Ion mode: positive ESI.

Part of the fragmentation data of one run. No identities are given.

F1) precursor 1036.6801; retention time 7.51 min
86.1009=29  185.1700=7  186.1753=4  199.1862=13  201.1296=9  223.1769=8  227.1825=16  229.1234=5  245.1954=6  326.2488=8  328.1971=17  342.2105=5  352.2205=64  353.2253=15  437.3133=15  441.2852=22  442.2861=6  465.3066=100  466.3097=16  554.3646=4  578.3947=23  685.4706=8

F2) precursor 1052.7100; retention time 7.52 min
86.1006=31  199.1878=24  200.1887=16  201.1292=42  221.1952=15  227.1822=89  229.1268=30  245.1944=31  283.1736=13  322.2504=14  326.2492=16  328.1911=46  340.2582=26  342.2107=31  350.2400=27  351.2413=15  368.2520=100  369.2531=13  395.2792=28  441.2851=56  455.3056=16  463.3215=18  481.3340=44  499.3455=15  576.4222=14  594.4147=17  685.4597=47  686.4662=15

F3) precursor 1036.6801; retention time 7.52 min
86.1002=35  185.1707=5  199.1872=11  201.1283=7  223.1720=7  227.1819=19  228.1833=4  245.1890=5  328.1958=13  342.2127=6  352.2207=73  353.2269=12  437.3123=13  441.2860=15  465.3068=100  466.3097=23  509.3358=5  578.3882=17  579.3959=6  685.4788=6

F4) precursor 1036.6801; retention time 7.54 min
86.1002=40  199.1870=12  201.1339=9  223.1780=4  227.1817=13  229.1245=5  245.1921=7  324.2267=4  328.1934=15  342.2190=4  352.2213=60  353.2278=9  360.2214=5  437.3087=14  441.2811=23  465.3067=100  466.3104=18  550.4003=8  578.3950=22  579.3933=6

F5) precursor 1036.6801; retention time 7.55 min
86.1008=33  185.1722=4  199.1866=12  201.1298=7  213.1655=5  227.1836=22  229.1233=5  245.1976=5  283.1996=9  324.2253=6  326.2557=4  328.1967=14  342.2117=5  352.2214=49  353.2237=8  395.2776=4  413.2873=4  437.3127=17  438.3040=6  441.2790=22  442.2734=4  465.3072=100  466.3072=22  550.4003=5  554.3599=7  578.3961=18  579.4033=4  685.4592=10

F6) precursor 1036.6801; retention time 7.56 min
86.1007=52  199.1836=12  201.1301=10  227.1838=23  229.1265=9  243.1379=6  328.1924=16  329.1989=4  352.2196=48  353.2241=11  413.2824=4  437.3125=12  440.9988=5  441.2802=16  442.2815=6  465.3078=100  466.3124=21  560.3849=4  578.3960=30

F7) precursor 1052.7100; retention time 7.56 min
86.1037=32  199.1717=22  199.1859=23  201.1345=60  227.1831=54  239.2028=18  243.1421=18  245.1937=32  311.2003=26  340.2628=27  342.2172=18  343.2068=23  350.2451=35  368.2522=100  369.2614=24  396.2557=30  417.3291=20  441.2828=47  455.3054=27  459.2851=19  463.3286=20  481.3361=37  484.3390=23  499.3414=31  509.3436=26  541.0351=19  685.4673=31  822.5718=26

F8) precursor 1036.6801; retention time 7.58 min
86.1013=29  185.1707=8  199.1870=25  201.1301=9  223.1808=6  227.1819=29  228.1843=5  229.1227=5  245.1912=7  328.1880=11  342.2313=6  352.2184=56  354.2368=11  360.2256=5  423.2822=7  437.3229=7  438.3230=8  441.2755=19  465.3067=100  465.3611=5  466.3039=18  467.3080=6  578.4063=18  580.3419=5  677.4268=6  677.4698=6  679.3962=6  775.5095=8

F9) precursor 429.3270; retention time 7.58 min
81.0744=9  84.0840=8  91.0542=3  93.0695=4  95.0903=5  109.1079=9  111.1161=3  117.0793=3  120.9855=3  123.1201=3  130.0924=3  131.0887=3  139.1174=3  155.0822=3  181.0388=3  196.1235=3  232.1310=4  287.9080=3  295.0859=3  320.0819=3  321.1780=3  331.8246=6  351.2347=5  355.2650=5  373.8452=7  388.0999=3  389.0233=4  429.3281=100

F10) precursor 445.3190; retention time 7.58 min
67.0608=28  79.0581=40  91.0589=70  93.0723=57  95.0880=27  105.0747=100  117.0736=47  118.0756=33  119.0904=77  128.0690=26  129.0731=35  131.0912=76  133.1053=41  143.0911=72  145.1057=56  155.0902=39  157.1060=46  159.1262=40  167.0912=22  171.1226=29  181.1072=23  183.1263=27  185.1440=20  192.0924=34  197.1359=22  220.1275=31  221.1475=29  235.1588=29

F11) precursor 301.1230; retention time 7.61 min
69.0640=6  84.0858=100  88.0397=6  88.0781=5  92.0605=6  93.0766=6  94.0431=6  95.0922=5  98.9892=5  102.0606=6  105.0748=7  111.0932=6  118.0764=9  129.0796=6  129.1042=6  130.0937=5  131.0921=7  149.0942=6  159.1277=16  167.9275=6  186.0852=12  194.9221=9  195.1230=8  197.1373=7  211.1522=7  212.2480=7  272.3045=6  274.1070=6

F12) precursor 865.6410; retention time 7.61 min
81.0743=12  84.0870=7  95.0846=8  97.1057=4  123.1218=5  301.1295=4  341.3129=6  565.5342=100  566.5383=23
